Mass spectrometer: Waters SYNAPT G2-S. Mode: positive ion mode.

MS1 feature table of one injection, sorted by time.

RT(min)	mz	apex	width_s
6.88	391.205	3.1e3	20
6.94	340.245	1.7e4	12
6.94	311.143	4.8e3	24
7.02	255.208	1.2e5	17
7.02	441.204	3.9e4	22
7.02	273.219	2.7e4	32
7.02	209.115	2.6e4	25
7.02	215.178	8.9e3	17
7.02	199.147	8.1e3	25
7.02	449.248	5.7e3	25
7.02	145.100	5.3e3	17
7.02	189.162	5.3e3	37
7.02	265.176	5.2e3	25
7.02	159.115	4.8e3	17
7.02	173.131	4.7e3	17
7.02	261.107	4.3e3	29
7.02	455.220	3.6e3	22
7.02	213.162	3.0e3	32
7.08	259.168	4.4e3	17
7.08	367.206	4.3e3	65
7.16	414.296	9.3e4	15
7.16	339.264	4.7e3	29
7.16	469.235	2.7e3	33
7.22	513.260	2.0e4	20
7.22	342.261	1.1e4	17
7.22	443.220	6.7e3	20
7.22	279.229	5.1e3	28
7.22	437.246	2.7e3	41
7.36	495.250	4.6e3	20
7.42	288.287	2.8e5	12
7.42	359.179	4.8e3	16
7.63	209.115	1.7e4	20
7.75	316.318	8.0e3	20
7.96	285.201	2.8e3	16
8.02	307.185	3.5e3	23
8.10	337.101	7.7e3	15
8.10	307.184	6.0e3	40
8.21	359.237	1.3e4	20
8.29	332.328	1.9e4	16
8.35	100.956	3.1e3	136
8.43	746.425	3.5e3	12
8.43	724.413	3.2e3	12
8.43	702.399	3.1e3	12
8.49	235.167	5.3e3	20
8.62	365.132	6.0e4	12
8.68	395.235	6.3e3	15
8.68	335.216	5.3e3	16
8.68	139.987	5.1e3	150
8.76	335.122	1.3e4	13
8.76	566.323	1.1e4	25
8.76	351.096	6.1e3	17
8.76	556.973	5.1e3	20
8.82	301.138	4.0e4	12
8.82	705.413	1.8e4	21
8.82	683.399	1.5e4	17
8.82	507.288	7.6e3	21
8.82	473.266	7.5e3	20
8.82	661.387	7.3e3	12
8.82	749.438	5.4e3	13
8.90	573.335	1.0e4	17
8.90	595.347	7.1e3	21
8.90	529.310	6.4e3	17
9.04	639.400	2.6e4	20
9.04	727.451	1.5e4	15
9.04	283.221	8.5e3	15
9.04	595.375	8.4e3	12
9.04	228.231	5.1e3	15
9.04	771.478	5.0e3	12
9.04	327.247	3.3e3	12
9.10	463.298	1.4e4	17
9.10	551.348	7.6e3	20
9.10	313.211	6.2e3	17
9.16	363.246	2.9e3	20
9.37	341.263	7.8e4	17
9.37	385.288	6.1e4	17
9.37	297.237	5.7e4	17
9.37	429.314	3.9e4	17
9.37	473.339	8.7e3	21
9.37	357.236	5.1e3	17
9.43	427.240	8.0e3	12
9.57	311.253	5.9e4	17
9.57	355.278	2.0e4	17
9.57	327.226	3.1e3	17
9.63	337.232	2.3e4	12
9.63	170.095	8.1e3	246
9.63	531.381	4.7e3	15
9.63	184.887	3.1e3	88
9.63	256.261	2.8e3	15
9.71	369.257	2.9e3	17
9.77	282.219	4.3e3	17
9.85	325.268	1.2e4	17
9.91	311.123	5.0e3	24
9.98	369.294	1.3e4	15
9.98	550.622	7.6e3	15
9.98	413.319	5.2e3	15
9.98	457.345	3.1e3	24
10.38	229.139	6.0e3	253
10.57	173.077	7.4e3	248
10.65	413.261	2.5e4	16
10.65	429.236	1.4e4	16
10.65	393.293	9.4e3	13
11.12	441.293	3.7e3	28
11.12	457.266	3.1e3	25
11.17	215.123	3.9e3	248
11.58	273.165	3.2e3	248
11.64	217.103	7.0e3	245
12.05	610.177	1.6e4	16
12.05	631.106	3.3e3	20
12.18	684.194	4.4e3	21
12.24	125.081	3.2e3	237
12.44	537.348	4.4e3	15
13.04	124.086	1.3e4	237
13.18	102.127	3.9e3	17
13.26	226.949	1.7e4	15
13.26	242.923	1.4e4	15
13.26	158.963	7.1e3	20
13.26	103.955	5.5e3	157
13.26	128.142	3.4e3	15
13.26	232.894	2.9e3	48
13.26	144.981	2.9e3	173
13.26	105.953	2.8e3	68
13.32	230.139	5.3e3	20
13.32	194.116	4.0e3	20
13.38	118.085	6.9e3	15
13.45	125.985	7.3e3	21
13.45	101.949	5.2e3	13
13.45	214.916	4.8e3	16
13.45	133.928	3.8e3	13
13.51	131.929	6.3e3	12
13.51	184.884	2.8e3	16
13.51	122.963	2.8e3	16
13.73	113.963	2.9e4	44
13.73	141.958	5.4e3	49
13.84	137.986	2.1e4	51
13.98	117.934	3.7e3	56
